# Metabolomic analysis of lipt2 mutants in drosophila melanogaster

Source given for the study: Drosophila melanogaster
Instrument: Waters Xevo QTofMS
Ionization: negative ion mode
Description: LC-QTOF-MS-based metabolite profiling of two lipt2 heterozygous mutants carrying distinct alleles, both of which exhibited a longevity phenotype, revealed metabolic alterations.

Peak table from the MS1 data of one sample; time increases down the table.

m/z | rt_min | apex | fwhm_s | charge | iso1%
132.942 | 15.90 | 8.0e0 | 6 | - | -
103.042 | 15.90 | 6.1e0 | 6 | - | -
307.226 | 15.91 | 1.0e1 | 4 | - | -
83.015 | 15.91 | 2.0e0 | 9 | - | -
806.586 | 15.92 | 1.0e1 | 3 | - | -
212.982 | 15.92 | 8.1e0 | 10 | - | -
143.903 | 15.92 | 4.1e0 | 5 | - | -
165.046 | 15.92 | 3.0e0 | 7 | - | -
223.020 | 15.94 | 1.5e1 | 9 | - | -
339.231 | 15.94 | 1.3e1 | 7 | - | -
280.240 | 15.94 | 1.2e1 | 6 | - | -
102.956 | 15.94 | 1.2e1 | 10 | - | -
129.006 | 15.94 | 1.0e1 | 8 | - | -
210.017 | 15.94 | 3.0e0 | 9 | - | -
460.328 | 15.96 | 1.5e1 | 5 | - | -
740.524 | 15.96 | 1.1e1 | 5 | - | -
104.949 | 15.96 | 6.1e0 | 7 | - | -
179.059 | 15.96 | 5.1e0 | 5 | - | -
811.540 | 15.98 | 1.1e1 | 6 | - | -
134.045 | 15.98 | 5.9e0 | 8 | - | -
696.498 | 15.99 | 1.3e1 | 3 | - | -
84.940 | 15.99 | 3.0e0 | 6 | - | -
132.048 | 15.99 | 3.0e0 | 5 | - | -
946.534 | 16.00 | 8.1e0 | 5 | - | -
82.946 | 16.01 | 7.1e0 | 6 | - | -
166.999 | 16.01 | 6.1e0 | 8 | - | -
879.533 | 16.01 | 4.1e0 | 5 | - | -
479.359 | 16.03 | 1.0e1 | 6 | - | -
200.170 | 16.03 | 9.1e0 | 6 | - | -
101.024 | 16.03 | 7.1e0 | 5 | - | -
111.025 | 16.03 | 6.1e0 | 8 | - | -
340.238 | 16.03 | 4.1e0 | 6 | - | -
132.048 | 16.03 | 3.0e0 | 5 | - | -
740.528 | 16.04 | 1.3e1 | 8 | - | -
465.345 | 16.04 | 1.3e1 | 6 | - | -
287.010 | 16.04 | 3.0e0 | 8 | - | -
278.207 | 16.04 | 2.0e0 | 9 | - | -
179.054 | 16.05 | 7.1e0 | 8 | - | -
129.056 | 16.05 | 6.8e0 | 17 | - | -
437.352 | 16.05 | 6.1e0 | 5 | - | -
157.000 | 16.06 | 1.2e1 | 6 | - | -
84.996 | 16.06 | 7.1e0 | 5 | - | -
91.003 | 16.08 | 1.6e1 | 62 | - | -
105.021 | 16.08 | 8.1e0 | 7 | - | -
127.209 | 16.08 | 4.1e0 | 3 | - | -
87.049 | 16.10 | 4.1e0 | 6 | - | -
171.145 | 16.11 | 5.1e0 | 4 | - | -
168.992 | 16.12 | 1.2e1 | 6 | - | -
288.998 | 16.12 | 6.1e0 | 4 | - | -
166.989 | 16.12 | 5.1e0 | 8 | - | -
330.290 | 16.12 | 3.0e0 | 3 | - | -
652.521 | 16.13 | 1.4e1 | 4 | - | -
84.948 | 16.13 | 4.1e0 | 4 | - | -
82.947 | 16.14 | 8.1e0 | 5 | - | -
452.927 | 16.14 | 8.1e0 | 8 | - | -
588.896 | 16.14 | 6.1e0 | 6 | - | -
292.991 | 16.14 | 5.1e0 | 5 | - | -
180.015 | 16.14 | 2.0e0 | 7 | - | -
291.008 | 16.15 | 1.3e1 | 2 | - | -
412.975 | 16.15 | 6.1e0 | 5 | - | -
177.100 | 16.15 | 5.3e0 | 7 | - | -
110.978 | 16.15 | 4.1e0 | 5 | - | -
316.955 | 16.17 | 1.5e1 | 4 | - | -
102.957 | 16.17 | 1.3e1 | 10 | - | -
351.248 | 16.17 | 1.0e1 | 6 | - | -
200.857 | 16.17 | 9.0e0 | 6 | - | -
398.966 | 16.17 | 5.1e0 | 8 | - | -
534.937 | 16.17 | 4.1e0 | 6 | - | -
329.272 | 16.18 | 1.2e1 | 11 | - | -
135.044 | 16.18 | 5.1e0 | 11 | - | -
166.989 | 16.18 | 5.1e0 | 8 | - | -
84.942 | 16.18 | 5.1e0 | 3 | - | -
194.986 | 16.19 | 1.3e1 | 14 | - | -
115.925 | 16.20 | 5.1e0 | 5 | - | -
227.200 | 16.21 | 1.1e1 | 8 | - | -
143.103 | 16.21 | 8.0e0 | 7 | - | -
330.965 | 16.21 | 7.1e0 | 10 | - | -
309.017 | 16.21 | 6.1e0 | 6 | - | -
113.990 | 16.22 | 1.6e1 | 7 | - | -
695.516 | 16.22 | 6.5e0 | 6 | - | -
61.990 | 16.22 | 5.1e0 | 2 | - | -
104.956 | 16.22 | 5.1e0 | 3 | - | -
466.936 | 16.22 | 4.1e0 | 6 | - | -
618.932 | 16.22 | 2.0e0 | 6 | - | -
60.016 | 16.24 | 9.1e0 | 10 | - | -
276.992 | 16.24 | 9.1e0 | 7 | - | -
495.311 | 16.24 | 5.1e0 | 6 | - | -
114.591 | 16.24 | 3.0e0 | 4 | - | -
725.567 | 16.25 | 1.3e1 | 5 | - | -
593.299 | 16.25 | 4.1e0 | 5 | - | -
110.975 | 16.25 | 4.1e0 | 6 | - | -
114.537 | 16.25 | 3.0e0 | 4 | - | -
75.005 | 16.26 | 6.1e0 | 7 | - | -
648.927 | 16.26 | 3.0e0 | 7 | - | -
197.002 | 16.27 | 1.5e1 | 5 | - | -
200.174 | 16.27 | 6.1e0 | 5 | - | -
143.400 | 16.27 | 3.1e0 | 5 | - | -
465.353 | 16.28 | 1.0e1 | 6 | - | -
299.262 | 16.28 | 3.0e0 | 6 | - | -
330.970 | 16.29 | 1.0e1 | 6 | - | -
403.269 | 16.29 | 1.0e1 | 6 | - | -
269.245 | 16.29 | 9.1e0 | 10 | - | -
166.992 | 16.29 | 7.8e0 | 11 | - | -
104.949 | 16.29 | 4.1e0 | 5 | - | -
61.986 | 16.29 | 4.1e0 | 3 | - | -
87.046 | 16.31 | 7.4e0 | 5 | - | -
115.042 | 16.31 | 6.4e0 | 7 | - | -
221.000 | 16.31 | 6.1e0 | 5 | - | -
115.076 | 16.31 | 5.7e0 | 7 | - | -
741.568 | 16.31 | 5.6e0 | 4 | - | -
168.986 | 16.32 | 5.1e0 | 3 | - | -
162.985 | 16.32 | 3.0e0 | 8 | - | -
73.029 | 16.33 | 4.1e0 | 3 | - | -
129.640 | 16.33 | 3.0e0 | 5 | - | -
232.984 | 16.33 | 2.0e0 | 6 | - | -
110.983 | 16.34 | 3.0e0 | 6 | - | -
85.032 | 16.34 | 2.0e0 | 4 | - | -
132.941 | 16.36 | 1.4e1 | 9 | - | -
227.203 | 16.36 | 1.0e1 | 10 | - | -
302.972 | 16.38 | 1.2e1 | 6 | - | -
129.058 | 16.38 | 6.1e0 | 9 | - | -
452.940 | 16.39 | 9.1e0 | 4 | - | -
401.143 | 16.39 | 4.1e0 | 3 | - | -
232.984 | 16.39 | 2.0e0 | 6 | - | -
348.238 | 16.39 | 2.0e0 | 10 | - | -
192.878 | 16.39 | 2.0e0 | 6 | - | -
291.008 | 16.40 | 1.2e1 | 10 | - | -
143.109 | 16.40 | 9.6e0 | 8 | - | -
129.001 | 16.40 | 6.1e0 | 10 | - | -
128.078 | 16.40 | 5.1e0 | 8 | - | -
101.031 | 16.40 | 3.0e0 | 4 | - | -
111.024 | 16.41 | 5.9e0 | 4 | - | -
116.001 | 16.43 | 3.0e0 | 4 | - | -
505.329 | 16.46 | 1.3e1 | 5 | - | -
84.993 | 16.46 | 9.3e0 | 10 | - | -
506.929 | 16.47 | 8.1e0 | 8 | - | -
116.035 | 16.47 | 3.0e0 | 6 | - | -
384.942 | 16.49 | 1.3e1 | 4 | - | -
307.238 | 16.49 | 1.2e1 | 8 | - | -
60.017 | 16.49 | 8.1e0 | 13 | - | -
288.993 | 16.49 | 7.3e0 | 4 | - | -
115.072 | 16.49 | 5.2e0 | 5 | - | -
194.990 | 16.50 | 1.5e1 | 4 | - | -
282.259 | 16.50 | 1.0e1 | 4 | - | -
373.011 | 16.50 | 4.7e0 | 7 | - | -
574.934 | 16.50 | 4.1e0 | 4 | - | -
126.934 | 16.51 | 8.5e0 | 11 | - | -
451.355 | 16.51 | 8.4e0 | 6 | - | -
129.050 | 16.51 | 6.1e0 | 4 | - | -
562.968 | 16.51 | 2.0e0 | 8 | - | -
438.949 | 16.54 | 1.3e1 | 2 | - | -
212.974 | 16.54 | 7.2e0 | 3 | - | -
370.966 | 16.55 | 1.0e1 | 6 | - | -
534.943 | 16.55 | 6.1e0 | 7 | - | -
68.997 | 16.55 | 5.6e0 | 19 | - | -
75.005 | 16.55 | 3.0e0 | 4 | - | -
121.032 | 16.56 | 8.1e0 | 12 | - | -
437.340 | 16.56 | 4.1e0 | 11 | - | -
61.991 | 16.56 | 4.1e0 | 7 | - | -
433.254 | 16.56 | 2.0e0 | 7 | - | -
116.926 | 16.57 | 6.1e0 | 6 | - | -
329.276 | 16.58 | 9.6e0 | 5 | - | -
182.990 | 16.58 | 6.1e0 | 3 | - | -
972.853 | 16.58 | 4.1e0 | 4 | - | -
505.332 | 16.60 | 1.3e1 | 3 | - | -
291.009 | 16.60 | 1.2e1 | 5 | - | -
234.981 | 16.61 | 1.6e1 | 4 | - | -
460.336 | 16.61 | 1.1e1 | 4 | - | -
110.984 | 16.61 | 4.1e0 | 6 | - | -
115.034 | 16.62 | 6.0e0 | 4 | - | -
317.950 | 16.62 | 4.1e0 | 6 | - | -
75.013 | 16.62 | 4.1e0 | 6 | - | -
788.552 | 16.63 | 6.1e0 | 3 | - | -
126.937 | 16.64 | 1.0e1 | 6 | - | -
105.016 | 16.64 | 9.1e0 | 14 | - | -
97.012 | 16.66 | 7.0e0 | 10 | - | -
460.327 | 16.68 | 1.2e1 | 3 | - | -
738.510 | 16.68 | 8.1e0 | 4 | - | -
292.006 | 16.70 | 1.5e1 | 5 | - | -
96.963 | 16.70 | 9.1e0 | 5 | - | -
510.954 | 16.70 | 6.1e0 | 3 | - | -
322.001 | 16.71 | 8.1e0 | 3 | - | -
554.004 | 16.71 | 6.1e0 | 7 | - | -
105.020 | 16.73 | 4.7e0 | 4 | - | -
758.965 | 16.77 | 1.2e1 | 2 | - | -
345.996 | 16.77 | 6.1e0 | 3 | - | -
601.948 | 16.77 | 5.1e0 | 4 | - | -
698.952 | 16.78 | 6.7e0 | 6 | - | -
204.901 | 16.78 | 5.1e0 | 4 | - | -
812.895 | 16.80 | 5.1e0 | 3 | - | -
286.004 | 16.81 | 4.1e0 | 6 | - | -
105.015 | 16.84 | 3.0e0 | 6 | - | -
455.925 | 16.84 | 3.0e0 | 4 | - | -
386.936 | 16.87 | 1.6e1 | 6 | - | -
134.863 | 16.88 | 1.0e1 | 4 | - | -
142.020 | 16.89 | 7.1e0 | 8 | - | -
424.924 | 16.89 | 6.0e0 | 4 | - | -
146.898 | 16.89 | 4.1e0 | 5 | - | -
98.907 | 16.89 | 3.0e0 | 5 | - | -
119.038 | 16.90 | 1.6e1 | 16 | - | -
114.941 | 16.90 | 1.1e1 | 6 | - | -
352.881 | 16.91 | 1.5e1 | 3 | - | -
128.960 | 16.91 | 1.3e1 | 6 | - | -
171.946 | 16.91 | 9.8e0 | 6 | - | -
294.943 | 16.92 | 1.1e1 | 8 | - | -
342.863 | 16.92 | 9.4e0 | 6 | - | -
202.912 | 16.92 | 9.1e0 | 7 | - | -
366.900 | 16.92 | 9.1e0 | 7 | - | -
428.922 | 16.92 | 3.0e0 | 4 | - | -
128.954 | 16.94 | 1.4e1 | 10 | - | -
146.908 | 16.95 | 6.1e0 | 4 | - | -
91.008 | 16.97 | 2.0e0 | 6 | - | -
207.936 | 16.98 | 2.0e0 | 4 | - | -
384.942 | 16.99 | 1.2e1 | 4 | - | -
136.866 | 16.99 | 6.1e0 | 7 | - | -
134.867 | 17.00 | 1.3e1 | 4 | - | -
398.956 | 17.03 | 6.1e0 | 3 | - | -
298.946 | 17.03 | 2.0e0 | 6 | - | -
158.988 | 17.06 | 3.0e0 | 8 | - | -
354.940 | 17.07 | 2.0e0 | 5 | - | -
170.942 | 17.09 | 7.1e0 | 5 | - | -
128.000 | 17.11 | 4.1e0 | 4 | - | -
142.020 | 17.12 | 5.1e0 | 7 | - | -
226.960 | 17.20 | 9.1e0 | 7 | - | -
243.967 | 17.20 | 3.0e0 | 8 | - | -
184.959 | 17.23 | 5.1e0 | 4 | - | -
128.957 | 17.24 | 8.1e0 | 5 | - | -
60.020 | 17.25 | 4.6e0 | 5 | - | -
244.961 | 17.26 | 9.5e0 | 8 | - | -
91.008 | 17.26 | 2.0e0 | 7 | - | -
249.984 | 17.31 | 1.1e1 | 4 | - | -
116.931 | 17.31 | 1.0e1 | 10 | - | -
299.011 | 17.31 | 6.1e0 | 5 | - | -
223.020 | 17.31 | 3.5e0 | 6 | - | -
217.957 | 17.33 | 5.1e0 | 5 | - | -
231.982 | 17.34 | 9.1e0 | 6 | - | -
125.042 | 17.37 | 3.0e0 | 6 | - | -
142.976 | 17.40 | 1.3e1 | 8 | - | -
142.971 | 17.41 | 1.3e1 | 6 | - | -
173.978 | 17.44 | 5.1e0 | 7 | - | -
165.005 | 17.44 | 3.0e0 | 8 | - | -
179.013 | 17.46 | 7.7e0 | 10 | - | -
231.981 | 17.48 | 1.0e1 | 5 | - | -
244.959 | 17.49 | 5.1e0 | 4 | - | -
182.961 | 17.51 | 8.1e0 | 8 | - | -
208.998 | 17.52 | 2.0e0 | 4 | - | -
128.962 | 17.53 | 7.1e0 | 11 | - | -
60.016 | 17.54 | 4.1e0 | 6 | - | -
188.974 | 17.55 | 1.5e1 | 15 | - | -
91.003 | 17.60 | 2.0e0 | 5 | - | -
89.029 | 17.66 | 2.0e0 | 8 | - | -
60.020 | 17.70 | 6.1e0 | 3 | - | -
244.967 | 17.73 | 6.1e0 | 4 | - | -
188.976 | 17.76 | 1.0e1 | 9 | - | -
142.978 | 17.79 | 1.4e1 | 11 | - | -
240.971 | 17.83 | 1.2e1 | 8 | - | -
314.985 | 17.84 | 2.0e0 | 3 | - | -
128.964 | 17.86 | 5.1e0 | 6 | - | -
157.990 | 17.96 | 4.1e0 | 8 | - | -
241.983 | 18.00 | 2.0e0 | 8 | - | -
91.010 | 18.01 | 2.0e0 | 6 | - | -
60.021 | 18.02 | 4.1e0 | 8 | - | -
242.970 | 18.04 | 1.2e1 | 13 | - | -
118.918 | 18.04 | 9.1e0 | 8 | - | -
299.010 | 18.07 | 8.1e0 | 4 | - | -
314.984 | 18.07 | 2.0e0 | 7 | - | -
91.010 | 18.07 | 2.0e0 | 6 | - | -
89.021 | 18.08 | 4.3e0 | 6 | - | -
142.023 | 18.09 | 1.2e1 | 8 | - | -
244.967 | 18.14 | 6.4e0 | 10 | - | -
226.966 | 18.15 | 2.0e0 | 6 | - | -
201.026 | 18.17 | 3.0e0 | 4 | - | -
118.918 | 18.18 | 1.3e1 | 17 | - | -
172.833 | 18.18 | 3.0e0 | 7 | - | -
241.972 | 18.18 | 2.0e0 | 4 | - | -
188.974 | 18.19 | 1.0e1 | 10 | - | -
170.839 | 18.19 | 3.0e0 | 10 | - | -
218.007 | 18.21 | 6.1e0 | 4 | - | -
96.970 | 18.21 | 5.1e0 | 10 | - | -
158.988 | 18.24 | 6.9e0 | 5 | - | -
61.021 | 18.24 | 3.0e0 | 3 | - | -
201.021 | 18.26 | 5.1e0 | 5 | - | -
231.989 | 18.26 | 2.0e0 | 6 | - | -
182.972 | 18.30 | 6.1e0 | 6 | - | -
116.926 | 18.30 | 3.0e0 | 6 | - | -
218.011 | 18.32 | 5.9e0 | 5 | - | -
89.025 | 18.33 | 6.1e0 | 6 | - | -
89.021 | 18.35 | 5.1e0 | 5 | - | -
142.022 | 18.36 | 1.0e1 | 15 | - | -
125.041 | 18.37 | 2.0e0 | 4 | - | -
201.027 | 18.38 | 5.1e0 | 7 | - | -
244.961 | 18.39 | 7.1e0 | 9 | - | -
192.957 | 18.39 | 2.0e0 | 10 | - | -
240.967 | 18.40 | 1.5e1 | 6 | - | -
116.972 | 18.40 | 4.1e0 | 4 | - | -
188.968 | 18.42 | 8.1e0 | 6 | - | -
188.974 | 18.44 | 8.1e0 | 5 | - | -
208.997 | 18.44 | 4.1e0 | 4 | - | -
299.011 | 18.51 | 7.1e0 | 6 | - | -
242.968 | 18.53 | 1.3e1 | 10 | - | -
60.018 | 18.53 | 7.1e0 | 4 | - | -
188.966 | 18.53 | 7.1e0 | 4 | - | -
218.005 | 18.54 | 7.1e0 | 4 | - | -
158.988 | 18.56 | 8.1e0 | 6 | - | -
125.041 | 18.56 | 3.0e0 | 5 | - | -
157.996 | 18.58 | 3.0e0 | 4 | - | -
128.958 | 18.59 | 6.1e0 | 6 | - | -
158.993 | 18.61 | 3.0e0 | 4 | - | -
188.976 | 18.63 | 8.0e0 | 6 | - | -
240.969 | 18.65 | 1.4e1 | 7 | - | -
144.976 | 18.65 | 4.1e0 | 5 | - | -
61.016 | 18.68 | 3.0e0 | 5 | - | -
223.029 | 18.73 | 3.0e0 | 4 | - | -
188.974 | 18.75 | 1.1e1 | 6 | - | -
182.954 | 18.75 | 2.0e0 | 6 | - | -
142.017 | 18.79 | 9.1e0 | 22 | - | -
102.955 | 18.79 | 3.0e0 | 5 | - | -
128.961 | 18.80 | 8.1e0 | 14 | - | -
114.056 | 18.82 | 6.0e0 | 7 | - | -
244.963 | 18.89 | 7.1e0 | 5 | - | -
182.962 | 18.92 | 5.1e0 | 4 | - | -
244.971 | 18.96 | 6.1e0 | 6 | - | -
60.021 | 18.96 | 3.0e0 | 7 | - | -
89.023 | 19.00 | 3.0e0 | 7 | - | -
158.984 | 19.02 | 6.1e0 | 6 | - | -
244.956 | 19.03 | 5.1e0 | 8 | - | -
157.998 | 19.05 | 3.0e0 | 6 | - | -
128.962 | 19.14 | 7.1e0 | 4 | - | -
244.967 | 19.16 | 5.1e0 | 6 | - | -
105.020 | 19.17 | 3.0e0 | 6 | - | -
240.971 | 19.19 | 1.1e1 | 5 | - | -
60.016 | 19.20 | 7.0e0 | 4 | - | -
221.005 | 19.21 | 3.9e0 | 4 | - | -
105.020 | 19.21 | 3.0e0 | 6 | - | -
184.964 | 19.24 | 3.0e0 | 6 | - | -
102.954 | 19.27 | 3.5e0 | 6 | - | -
116.971 | 19.27 | 3.0e0 | 8 | - | -
142.016 | 19.30 | 9.1e0 | 4 | - | -
218.005 | 19.31 | 6.1e0 | 8 | - | -
144.975 | 19.31 | 2.0e0 | 5 | - | -
192.955 | 19.34 | 4.1e0 | 6 | - | -
201.027 | 19.37 | 5.1e0 | 10 | - | -
105.018 | 19.41 | 4.1e0 | 7 | - | -
142.020 | 19.44 | 1.5e1 | 8 | - | -
128.962 | 19.50 | 7.1e0 | 5 | - | -
60.014 | 19.55 | 7.0e0 | 6 | - | -
241.981 | 19.55 | 3.0e0 | 8 | - | -
142.972 | 19.56 | 1.5e1 | 8 | - | -
188.971 | 19.56 | 1.1e1 | 9 | - | -
242.967 | 19.59 | 1.5e1 | 8 | - | -
158.992 | 19.62 | 5.1e0 | 5 | - | -
128.959 | 19.64 | 6.1e0 | 6 | - | -
201.023 | 19.64 | 5.9e0 | 8 | - | -
120.042 | 19.68 | 3.0e0 | 6 | - | -
299.011 | 19.71 | 8.1e0 | 6 | - | -
89.027 | 19.72 | 4.1e0 | 8 | - | -
60.019 | 19.76 | 7.1e0 | 13 | - | -
240.965 | 19.80 | 1.1e1 | 8 | - | -
299.003 | 19.82 | 6.1e0 | 5 | - | -
157.987 | 19.82 | 3.0e0 | 5 | - | -
116.970 | 19.83 | 4.1e0 | 12 | - | -
243.976 | 19.83 | 3.0e0 | 5 | - | -
240.973 | 19.84 | 1.1e1 | 4 | - | -
188.969 | 19.89 | 1.2e1 | 3 | - | -
